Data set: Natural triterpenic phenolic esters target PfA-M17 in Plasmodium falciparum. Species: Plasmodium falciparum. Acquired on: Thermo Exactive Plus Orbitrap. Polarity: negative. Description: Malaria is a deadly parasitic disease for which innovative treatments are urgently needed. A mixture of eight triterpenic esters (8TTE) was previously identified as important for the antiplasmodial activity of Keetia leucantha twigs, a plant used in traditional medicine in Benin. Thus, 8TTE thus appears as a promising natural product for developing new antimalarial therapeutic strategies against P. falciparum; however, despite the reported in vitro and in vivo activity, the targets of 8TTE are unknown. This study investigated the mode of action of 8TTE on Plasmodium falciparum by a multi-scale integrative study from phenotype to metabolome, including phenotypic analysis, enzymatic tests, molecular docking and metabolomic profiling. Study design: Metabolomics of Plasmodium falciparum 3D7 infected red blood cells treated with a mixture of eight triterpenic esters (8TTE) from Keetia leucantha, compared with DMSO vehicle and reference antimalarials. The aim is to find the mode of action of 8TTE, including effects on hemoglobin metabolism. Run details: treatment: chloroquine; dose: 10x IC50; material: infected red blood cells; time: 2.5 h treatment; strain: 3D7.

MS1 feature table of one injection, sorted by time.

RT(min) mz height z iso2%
13.62 308.977 1.6e6 1 -
13.62 751.038 1.1e6 1 -
13.62 461.009 8.5e5 1 -
13.62 377.011 7.7e5 - -
13.63 210.981 1.3e6 - -
13.63 544.962 1.0e6 1 -
13.63 377.084 1.0e6 1 -
13.64 690.914 2.5e6 1 -
13.64 450.980 9.3e5 - -
13.64 374.877 8.1e5 - -
13.64 780.031 6.1e5 1 -
13.64 484.941 5.8e5 - -
13.65 174.952 3.6e6 - -
13.65 290.967 1.6e6 1 -
13.65 916.973 1.3e6 1 -
13.65 174.973 1.2e6 - -
13.65 712.875 9.3e5 - -
13.65 282.019 6.8e5 - -
13.66 174.978 7.3e5 - -
13.66 546.941 6.7e5 - -
13.66 174.965 5.5e5 - -
13.67 536.912 5.3e6 1 5
13.67 466.930 8.9e5 - -
13.67 897.891 6.1e5 - -
13.68 782.035 1.7e6 1 7
13.69 614.864 3.4e6 - -
13.69 358.905 2.3e6 - -
13.69 302.532 2.1e6 2 -
13.69 200.952 1.9e6 - -
13.69 534.869 8.7e5 - -
13.70 790.828 5.1e6 1 -
13.70 966.790 1.3e6 1 -
13.70 739.391 9.7e5 - -
13.70 855.403 9.4e5 1 -
13.70 943.385 8.4e5 1 -
13.70 703.348 6.4e5 1 -
13.70 879.311 6.1e5 2 -
13.71 159.066 1.0e6 - -
13.71 189.076 6.1e5 - -
13.71 651.409 5.5e5 - -
13.72 127.585 2.4e6 - -
13.72 174.939 1.9e6 - -
13.72 174.893 1.4e6 - -
13.72 201.412 1.3e6 - -
13.72 827.373 1.1e6 1 -
13.72 174.964 1.0e6 - -
13.72 915.354 9.2e5 1 -
13.72 898.920 8.6e5 - -
13.72 111.008 7.4e5 - -
13.72 641.320 5.9e5 - -
13.72 264.951 5.6e5 - -
13.73 898.419 2.3e6 1 -
13.73 810.438 1.6e6 1 -
13.73 175.020 1.6e6 - -
13.73 704.850 1.2e6 - -
13.73 791.330 7.7e5 - -
13.73 174.627 6.9e5 - -
13.74 742.066 4.6e6 1 7
13.74 918.029 3.1e6 1 9
13.74 986.400 1.5e6 1 -
13.74 174.892 1.5e6 - -
13.74 350.933 1.4e6 - -
13.74 579.794 9.6e5 - -
13.74 350.936 7.1e5 - -
13.74 810.940 6.5e5 - -
13.74 224.023 6.4e5 - -
13.74 465.357 5.7e5 - -
13.74 520.917 5.5e5 - -
13.75 174.959 4.0e6 - -
13.75 344.954 3.4e6 1 -
13.75 175.019 1.3e6 - -
13.76 168.990 5.6e6 1 1
13.76 268.131 1.5e6 - -
13.76 496.941 1.2e6 - -
13.76 468.066 7.9e5 - -
13.76 553.339 7.7e5 - -
13.76 174.974 6.4e5 - -
13.76 174.989 5.9e5 - -
13.77 320.977 1.7e6 - -
13.77 350.928 1.4e6 - -
13.77 259.056 8.9e5 - -
13.77 348.972 8.5e5 - -
13.77 597.145 7.7e5 1 -
13.77 159.985 5.5e5 - -
13.78 649.996 2.4e6 1 6
13.78 289.067 1.7e6 1 -
13.78 472.085 6.2e5 - -
13.78 174.934 5.4e5 - -
13.79 343.006 7.0e5 - -
13.79 250.972 5.5e5 - -
13.80 111.008 2.0e6 1 -
13.80 154.998 1.2e6 - -
13.80 219.562 7.6e5 2 -
13.80 174.927 6.2e5 - -
13.80 616.094 5.8e5 1 -
13.80 403.831 1.8e6 - -
13.80 228.196 1.7e6 - -
13.80 228.051 1.6e6 1 -
13.80 129.019 1.0e6 1 -
13.80 440.131 9.4e5 1 -
13.80 416.059 6.3e5 - -
13.81 174.953 4.8e6 - -
13.81 350.910 1.0e6 - -
13.81 422.025 9.6e5 1 -
13.81 246.056 7.1e5 - -
13.82 548.865 8.1e5 - -
13.83 588.073 6.0e5 1 -
13.84 663.084 8.8e5 1 -
13.85 304.078 1.1e6 1 -
13.85 480.041 9.6e5 1 -
13.85 493.062 6.0e5 1 -
13.86 159.066 2.0e6 - -
13.86 228.196 1.9e6 - -
13.86 317.098 1.0e6 1 -
13.87 338.988 4.5e6 1 14
13.87 578.957 4.0e6 1 5
13.87 514.951 2.3e6 1 6
13.87 617.979 1.6e6 1 -
13.87 754.920 9.3e5 1 -
13.87 174.973 7.4e5 - -
13.87 174.940 6.9e5 - -
13.87 414.043 6.4e5 - -
13.88 442.016 5.2e6 1 3
13.89 334.957 2.2e6 1 -
13.89 350.931 7.1e5 - -
13.89 141.016 6.4e5 - -
13.90 228.196 1.9e6 - -
13.90 274.165 1.2e6 1 -
13.90 518.901 6.0e5 - -
13.91 342.938 3.4e6 1 3
13.91 176.935 2.0e6 - -
13.91 350.908 6.0e5 - -
13.91 145.086 5.4e5 - -
13.92 196.922 2.2e6 - -
13.92 176.925 1.5e6 - -
13.92 500.961 6.2e5 - -
13.93 174.959 2.7e6 - -
13.93 352.899 1.3e6 - -
13.94 140.967 2.3e6 - -
13.94 370.890 1.6e6 - -
13.94 155.071 1.0e6 - -
13.94 270.976 6.7e5 - -
13.95 624.850 1.8e6 - -
13.97 273.072 1.3e6 1 -
13.97 203.055 6.9e5 1 -
13.98 289.067 7.4e5 1 -
13.98 387.034 6.0e5 - -
13.99 174.952 2.6e6 - -
13.99 347.170 2.0e6 1 -
13.99 136.076 8.8e5 1 -
14.00 171.066 4.0e6 - -
14.00 558.063 7.7e5 1 -
14.01 131.071 2.0e6 1 -
14.01 208.061 7.2e5 1 -
14.02 218.139 3.0e6 - -
14.02 174.972 6.0e5 - -
14.02 299.233 5.9e5 - -
14.03 401.050 2.0e6 1 4
14.03 141.055 1.1e6 1 -
14.03 274.056 8.6e5 - -
14.03 548.865 7.8e5 - -
14.04 175.096 3.6e6 - -
14.04 479.046 1.1e6 1 -
14.06 111.081 4.8e6 - -
14.06 228.196 1.7e6 - -
14.06 372.901 1.2e6 - -
14.06 196.975 7.1e5 - -
14.08 111.081 4.9e6 1 -
14.08 427.177 5.4e5 2 -
14.09 303.082 4.4e6 1 2
14.10 111.081 5.2e6 1 -
14.10 302.233 4.1e6 1 -
14.10 276.987 1.4e6 - -
14.11 161.081 2.5e6 1 -
14.11 598.050 1.5e6 1 -
14.11 391.309 1.5e6 1 29
14.13 415.353 4.6e6 1 -
14.13 273.108 5.4e5 1 -
14.14 218.139 3.5e6 - -
14.14 248.023 2.0e6 - -
14.16 777.948 1.6e6 1 5
14.16 853.049 1.2e6 1 9
14.16 704.016 9.6e5 1 -
14.16 628.914 7.0e5 - -
14.16 427.018 6.8e5 - -
14.17 452.951 3.8e6 1 3
14.18 248.023 3.9e6 1 4
14.20 355.259 2.3e6 1 -
14.21 232.155 3.3e6 - -
14.21 378.097 2.3e6 1 5
14.21 171.066 1.4e6 - -
14.22 401.014 2.1e6 1 9
14.23 158.118 1.6e6 1 -
14.23 306.047 8.0e5 - -
14.23 268.191 6.2e5 1 -
14.24 377.134 7.3e5 1 -
14.25 182.988 2.0e6 - -
14.25 303.083 9.9e5 - -
14.26 260.149 1.2e6 1 -
14.27 306.047 4.5e6 - -
